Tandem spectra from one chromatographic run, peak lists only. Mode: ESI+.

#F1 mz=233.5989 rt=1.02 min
101.9639|0.11
114.0553|0.11
121.0648|0.14
124.0751|0.14
129.9897|0.09
147.9997|0.04
156.9957|0.03
168.0096|0.10
172.0021|0.12
182.0225|0.14
185.9801|0.09
186.1151|0.10
188.0714|0.12
188.0988|0.12
188.1294|0.59
195.0220|0.07
200.0352|0.13
201.9753|0.12
202.0488|0.07
206.1404|1.00
207.1447|0.15
212.0358|0.71
214.0346|0.11
230.0433|0.45
232.0825|0.07

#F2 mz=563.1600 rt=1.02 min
188.1291|0.16
202.0480|0.17
205.0603|0.18
212.0383|0.38
228.1345|0.18
242.0400|0.22
252.0627|0.13
253.0565|0.22
258.0585|0.41
260.0588|1.00
261.0547|0.26
267.1130|0.22
284.1005|0.17
305.1150|0.17
317.1025|0.15
334.1171|0.17
335.1226|0.14
340.0196|0.31
344.1411|0.16
355.1404|0.14
356.1480|0.16
357.2192|0.12
358.0216|0.86
358.0738|0.13
358.2080|0.16
359.2273|0.15
359.2692|0.17
360.0333|0.15
372.1165|0.14
389.1052|0.14
399.0531|0.50
448.1695|0.19
458.7523|0.15
465.1837|0.63
466.1803|0.14
563.1566|0.81

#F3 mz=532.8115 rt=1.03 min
174.0827|0.04
188.1270|0.19
214.0746|0.09
216.1044|0.11
225.1105|0.99
226.1083|0.08
227.1113|0.10
229.1284|0.04
231.9844|0.06
244.0876|0.14
246.1306|0.06
252.0279|0.03
257.9421|0.04
269.1309|0.04
319.1610|0.07
327.6744|1.00
327.8935|0.02
327.9290|0.02
328.1817|0.15
328.6623|0.01
328.7408|0.02
328.7706|0.02
329.6823|0.09
330.1920|0.01
330.6707|0.06
333.6511|0.02
342.7106|0.01
360.1584|0.04
455.2109|0.02
467.6601|0.02
468.3399|0.03
477.1790|0.05
487.1703|0.06
488.1764|0.04

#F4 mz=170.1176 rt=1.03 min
95.0520|0.10
97.9685|0.13
113.9614|0.10
123.0118|0.08
129.9957|0.09
142.0827|0.04
143.0416|0.15
151.0473|0.14
170.1144|1.00

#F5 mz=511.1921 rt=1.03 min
159.0915|0.07
182.0216|0.03
188.1273|0.08
194.9065|0.07
202.0467|0.06
206.1323|0.05
212.0400|0.26
213.0370|0.03
242.0444|0.27
244.8661|0.06
258.0409|0.03
260.0603|0.34
261.0501|0.07
276.0799|0.02
278.0711|0.05
299.0777|0.06
304.0292|0.07
306.1538|0.05
307.1699|0.08
308.1291|0.02
335.1221|0.16
336.1277|0.04
372.1113|0.07
390.1250|0.06
393.1707|0.02
445.1741|0.05
447.1659|0.05
463.2177|0.06
464.1842|0.12
465.1887|1.00
465.4845|0.02
466.1896|0.25
467.1906|0.14
468.1917|0.05
475.8895|0.02
476.3091|0.03

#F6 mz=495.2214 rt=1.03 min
180.0928|0.10
214.0692|0.12
226.0743|0.15
232.0879|0.07
244.0851|0.61
255.0974|0.06
262.0927|0.22
285.1084|0.21
286.1195|0.05
290.0912|0.29
291.0950|0.08
292.0698|0.06
292.1074|0.02
308.1049|0.09
313.2893|0.02
315.1353|0.06
329.1059|0.06
330.1287|0.09
331.1076|0.06
345.1504|0.07
374.1490|0.24
375.1527|0.14
431.2103|0.05
449.2181|1.00
449.4591|0.03
450.1899|0.08
450.2225|0.08
451.2077|0.14
452.3102|0.02
457.1729|0.07
495.2193|0.23

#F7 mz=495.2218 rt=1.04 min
142.0188|0.04
206.1276|0.07
218.0942|0.05
228.1196|0.13
228.1950|0.02
228.2752|0.02
233.8219|0.01
244.0789|0.29
245.0744|0.04
255.0966|0.06
262.0927|0.14
264.1176|0.07
272.0855|0.11
273.8122|0.01
280.0942|0.07
289.6891|0.02
290.0905|0.31
290.1346|0.03
291.0887|0.09
292.0914|0.10
331.1107|0.03
332.1197|0.07
350.1145|0.04
374.1447|0.27
375.0278|0.04
375.7390|0.01
416.1736|0.07
449.2170|1.00
449.7414|0.03
450.2202|0.39
451.2374|0.02
452.2266|0.05
453.1158|0.04
459.6954|0.03
479.1842|0.09
495.2151|0.19

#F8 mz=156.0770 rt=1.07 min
128.0728|0.17
156.0755|1.00

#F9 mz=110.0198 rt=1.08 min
87.0035|0.06
89.5069|0.26
90.0052|0.30
98.5117|1.00
110.0186|0.45

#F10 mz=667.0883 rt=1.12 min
190.9508|0.04
228.1243|0.04
229.1172|0.03
248.9783|0.03
266.9409|0.03
290.9216|0.04
311.9535|0.03
316.9886|0.05
331.9456|0.03
332.9333|0.03
332.9609|0.05
335.9726|0.03
349.9652|0.05
353.0094|0.04
353.9504|0.05
373.9571|0.05
374.9141|0.03
395.9518|0.03
428.9062|0.03
456.0088|0.04
464.1739|0.03
475.9935|0.04
477.9792|0.06
478.9960|0.04
496.0052|0.04
540.0019|0.13
589.9922|0.04
603.0018|0.03
622.0298|1.00
622.1779|0.06
623.0308|0.13
624.0459|0.08
626.9128|0.05
627.6791|0.04
627.9653|0.04
628.9832|0.05

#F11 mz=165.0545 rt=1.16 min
120.0791|0.14
135.0456|0.03
137.0617|0.17
148.0467|0.18
150.0719|0.14
154.9876|0.06
165.0557|1.00

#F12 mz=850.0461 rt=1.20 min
143.0558|0.17
217.9665|0.08
227.9195|0.10
228.1105|0.15
299.9151|0.04
320.9195|0.11
407.9799|0.10
437.9639|0.04
475.9598|0.10
529.9022|0.12
591.9954|0.09
607.7898|0.18
643.2092|0.13
655.9614|0.16
675.9634|0.11
677.6620|0.10
680.9027|0.08
692.8518|0.10
805.5382|0.08
806.2739|0.09
808.0088|1.00
809.0111|0.24
813.9577|0.05
850.0386|0.35

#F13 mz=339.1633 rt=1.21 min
131.0750|0.11
158.0933|0.17
175.1215|1.00
175.1590|0.14
175.2250|0.03
176.1199|0.19
187.1166|0.16
189.9547|0.11
212.9276|0.07
227.0702|0.09
279.2552|0.16
284.9590|0.11
299.2979|0.13
319.1156|0.12
321.3130|0.15
334.8420|0.13
337.1012|0.14
339.1635|0.42

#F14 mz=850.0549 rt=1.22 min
228.1182|0.20
230.9298|0.07
307.9716|0.18
338.9236|0.09
460.0073|0.10
497.8545|0.09
499.8763|0.11
529.9930|0.12
635.9650|0.23
639.2949|0.03
640.8048|0.09
644.0101|0.05
675.9888|0.14
746.8178|0.11
807.9080|0.09
807.9948|1.00
808.2123|0.09
808.9950|0.27
809.0453|0.21
810.4923|0.06
817.2629|0.12
850.0554|0.32

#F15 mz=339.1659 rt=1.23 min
112.0844|0.12
129.0962|0.18
130.0976|0.15
157.1084|0.16
164.0608|0.22
173.0981|0.19
175.1187|0.87
265.0750|0.18
337.1038|0.16
339.1671|1.00

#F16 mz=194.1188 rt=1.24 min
130.9632|0.17
158.9777|0.16
163.0448|0.12
174.9977|0.09
194.1164|1.00

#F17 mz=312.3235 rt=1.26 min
127.1482|1.00
128.1556|0.36
198.2046|0.10
217.8733|0.28
226.0749|0.22
230.8852|0.20
257.2673|0.22
295.2133|0.34
312.3198|0.05

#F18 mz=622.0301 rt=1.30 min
206.9777|0.01
212.9085|0.02
227.9263|0.03
243.9391|0.01
250.9080|0.04
251.0266|0.02
267.9381|0.02
267.9914|0.02
282.0353|0.01
285.9559|0.03
288.9265|0.02
289.9436|0.03
290.9844|0.02
304.1542|0.02
308.9963|0.01
309.9594|0.02
311.9426|0.01
331.0036|0.02
331.9487|0.04
334.7800|0.01
354.0115|0.02
359.9700|0.02
373.9646|0.02
393.9658|0.02
413.9739|0.04
435.9932|0.02
455.9651|0.02
456.0008|0.02
475.9492|0.02
476.0017|0.02
477.9932|0.03
478.9852|0.02
539.9991|0.11
558.0157|0.03
566.1435|0.01
622.0281|1.00

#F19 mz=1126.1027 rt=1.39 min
188.0750|0.30
189.0728|0.08
205.0965|1.00
205.1315|0.08
206.0943|0.10
228.1173|0.05
339.1618|0.06
359.9431|0.05
377.9774|0.05
565.9622|0.05
719.9631|0.04
782.8109|0.06
792.8740|0.05
859.8673|0.08
922.0004|0.47
923.0282|0.09
924.9082|0.06
925.0420|0.07
930.5307|0.03
964.6054|0.03
973.6948|0.05
976.8963|0.05
984.7380|0.05
1022.9706|0.02

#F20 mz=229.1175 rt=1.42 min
114.0961|0.57
115.0931|0.42
117.0728|0.48
118.0805|1.00
138.1058|0.06
183.0898|0.42
183.1126|0.43

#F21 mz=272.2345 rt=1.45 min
84.0415|0.13
86.0982|0.30
197.0687|0.22
209.1647|0.24
211.9386|0.19
213.9684|0.10
219.1237|0.21
227.1740|1.00
228.1794|0.30
247.9632|0.13
253.0640|0.14

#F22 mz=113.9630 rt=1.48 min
90.9462|0.37
113.9647|1.00

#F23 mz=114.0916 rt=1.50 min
108.5104|0.03
114.0903|1.00

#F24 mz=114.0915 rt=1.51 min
113.0195|0.04
113.0574|0.08
113.9647|0.16
114.0927|1.00

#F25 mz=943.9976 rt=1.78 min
228.1145|0.17
229.1253|0.19
447.0714|0.26
472.7831|0.05
482.0883|0.17
528.7497|0.33
622.7614|0.23
695.7141|0.09
709.5402|0.12
762.8339|0.19
782.2585|0.28
813.5405|0.16
825.6779|0.22
839.0937|0.27
866.3716|0.25
867.4850|0.14
905.9841|0.09
943.9919|1.00

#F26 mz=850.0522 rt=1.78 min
106.0298|0.17
200.0817|0.07
228.9156|0.04
229.1282|0.15
246.9249|0.11
288.2662|0.03
383.8831|0.12
401.9815|0.07
402.0321|0.02
497.9367|0.12
505.2284|0.09
543.9606|0.09
635.9454|0.06
652.8412|0.09
664.1744|0.03
675.9737|0.06
693.9728|0.07
704.7629|0.05
737.2355|0.10
800.0208|0.09
806.1031|0.02
807.5146|0.08
807.8794|0.08
808.0025|1.00
808.9930|0.06
816.1183|0.09
817.6845|0.09
850.0563|0.32

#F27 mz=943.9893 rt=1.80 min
228.1208|0.26
411.7422|0.13
438.7800|0.09
572.9818|0.09
687.8761|0.05
730.6211|0.09
731.5702|0.12
754.5684|0.11
778.8360|0.16
797.7206|0.14
824.4001|0.17
861.7332|0.10
895.6971|0.10
900.0362|0.16
943.9846|1.00

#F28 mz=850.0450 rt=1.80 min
194.0732|0.21
206.1623|0.17
226.1057|0.12
228.1214|0.12
241.9579|0.15
290.9314|0.10
299.9398|0.19
319.9476|0.15
326.8325|0.09
363.9363|0.13
430.9290|0.04
436.9310|0.06
446.4850|0.15
452.9598|0.15
557.0014|0.10
583.9725|0.10
637.8785|0.11
645.0416|0.11
655.9926|0.09
675.9750|0.09
755.7047|0.08
785.9570|0.14
788.7906|0.16
799.7380|0.12
808.0020|1.00
808.9974|0.20
809.0474|0.10
810.0040|0.14
818.4629|0.02
824.3401|0.09

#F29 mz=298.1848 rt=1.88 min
97.0991|0.11
103.0845|0.15
132.0818|0.12
133.0809|0.07
137.1310|0.06
147.0690|0.14
147.1115|0.03
207.1167|0.11
235.1109|0.16
239.2355|0.08
240.2315|0.06
253.1320|1.00
254.1256|0.18
255.1303|0.09
257.2534|0.14
258.2527|0.20
273.9451|0.10
298.1893|0.72

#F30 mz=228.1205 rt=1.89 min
116.0690|0.34
128.9481|0.12
145.9351|0.13
186.9488|0.22
195.1387|0.13
204.9657|0.11
209.1638|0.11
221.1061|0.05
228.1186|1.00

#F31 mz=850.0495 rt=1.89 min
207.9631|0.17
227.9258|0.12
228.1242|0.09
277.0822|0.18
299.9255|0.25
366.7220|0.14
375.1743|0.17
471.9765|0.22
626.9203|0.04
675.9902|0.35
676.9743|0.09
679.2115|0.17
762.3620|0.06
762.7042|0.10
764.8865|0.17
778.0159|0.06
778.7570|0.05
779.6409|0.15
791.0260|0.09
792.5069|0.05
800.4949|0.11
807.9962|1.00
808.9921|0.15
832.9409|0.09

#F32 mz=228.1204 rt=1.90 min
127.9563|0.14
128.9476|0.12
169.0989|0.11
171.1028|0.15
181.0859|0.16
186.9542|0.11
209.1613|0.12
228.1191|1.00

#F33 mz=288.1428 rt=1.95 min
113.1351|0.58
183.0424|0.63
225.2159|0.46
228.1165|1.00
268.9185|0.38

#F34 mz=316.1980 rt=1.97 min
108.0716|0.07
113.9868|0.36
175.0936|0.62
263.1482|1.00
264.1213|0.25
298.1805|0.25
300.1476|0.22
316.2023|0.48

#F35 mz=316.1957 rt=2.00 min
87.0451|0.43
144.0708|0.17
158.0877|0.26
159.0668|0.25
162.0955|0.40
175.0952|1.00
177.1000|0.22
213.9047|0.13
216.1158|0.30
218.2790|0.11
227.1740|0.17
263.1455|0.49
263.3236|0.07
264.1522|0.29
297.2797|0.26
298.1779|0.25
306.0844|0.23
314.1768|0.24

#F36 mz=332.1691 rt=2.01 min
112.0872|1.00
171.0779|0.84
228.1228|0.47
247.9505|0.70
250.8690|0.57
252.9986|0.52
307.9876|0.50
308.8998|0.40
313.1780|0.70

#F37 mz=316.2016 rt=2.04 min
119.0826|0.16
156.9981|0.08
175.0987|0.28
181.0183|0.17
183.1564|0.16
190.9243|0.27
201.1230|0.17
216.1195|0.25
217.1229|0.09
221.1202|0.13
263.1487|1.00
288.1364|0.13
298.1920|0.15

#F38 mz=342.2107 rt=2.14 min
111.0714|0.15
114.0835|0.25
144.1014|0.06
145.0511|0.19
159.0943|0.24
175.0944|0.12
189.1629|0.16
191.0958|0.18
207.1255|0.19
251.1411|0.11
279.1407|0.25
280.1545|0.17
282.9412|0.25
297.1103|0.13
297.1534|1.00
323.1046|0.18
327.2851|0.17
340.1878|0.12
342.2109|0.90

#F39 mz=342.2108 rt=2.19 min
133.0967|0.07
165.1091|0.08
177.1137|0.07
191.0903|0.13
205.1903|0.05
206.1393|0.10
222.9954|0.10
243.0175|0.08
261.9608|0.07
279.1447|0.13
280.0005|0.10
297.1537|1.00
298.1596|0.17
301.1411|0.08
327.2123|0.04
334.1146|0.11
342.2110|0.85

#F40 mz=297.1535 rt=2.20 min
103.0382|0.51
129.1007|0.17
131.0702|0.65
136.0746|0.80
137.0753|0.18
172.8728|0.07
175.0979|0.24
226.1749|0.24
230.0466|0.32
235.1138|0.32
249.1666|0.18
265.0201|0.31
269.2207|0.23
273.8892|0.22
278.0233|0.19
295.1683|0.76
297.1534|1.00

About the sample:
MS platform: maXis
Preparation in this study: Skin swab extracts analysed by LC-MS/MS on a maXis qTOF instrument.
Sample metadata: run type: pooled QC
Title: skin swabs
Keywords: skin swabs, lesions
